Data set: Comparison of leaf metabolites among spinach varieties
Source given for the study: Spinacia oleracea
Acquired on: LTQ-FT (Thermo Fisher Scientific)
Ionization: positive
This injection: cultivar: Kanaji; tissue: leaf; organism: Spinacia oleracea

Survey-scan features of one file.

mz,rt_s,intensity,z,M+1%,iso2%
975.534,1780,2.1e4,-,-,-
609.299,1780,8.5e3,-,-,-
207.159,1780,7.3e3,-,-,-
810.433,1780,6.7e3,2,119,-
597.347,1782,3.4e4,-,-,-
549.124,1784,1.8e4,-,-,-
415.448,1784,1.3e4,-,-,-
394.340,1784,1.2e4,-,-,-
198.185,1784,1.0e4,-,-,-
1161.851,1786,2.0e4,-,-,-
249.206,1786,1.6e4,-,-,-
1156.443,1786,1.0e4,-,-,-
391.284,1786,9.4e3,-,-,-
765.441,1788,3.9e4,-,-,-
1162.185,1788,1.8e4,-,-,-
663.119,1788,1.3e4,-,-,-
236.184,1793,3.1e4,-,-,-
1495.723,1793,1.1e4,-,-,-
1294.603,1795,4.9e4,-,-,-
679.281,1795,1.9e4,-,-,-
376.042,1795,1.8e4,-,-,-
347.076,1795,6.7e3,-,-,-
377.041,1800,3.5e4,-,-,-
376.029,1800,2.0e4,-,-,-
189.018,1800,7.5e3,-,-,-
932.588,1800,7.0e3,-,-,-
932.494,1802,4.0e4,-,-,-
1087.907,1802,2.6e4,-,-,-
1088.240,1802,2.4e4,-,-,-
810.899,1802,1.5e4,-,-,-
359.748,1802,9.3e3,-,-,-
304.641,1802,8.4e3,-,-,-
932.780,1805,4.3e4,-,-,-
932.206,1805,2.4e4,-,-,-
932.923,1805,2.1e4,-,-,-
224.185,1805,1.3e4,-,-,-
1139.642,1805,7.1e3,-,-,-
380.023,1805,6.6e3,-,-,-
266.232,1807,3.2e4,-,-,-
1087.574,1807,2.7e4,2,111,-
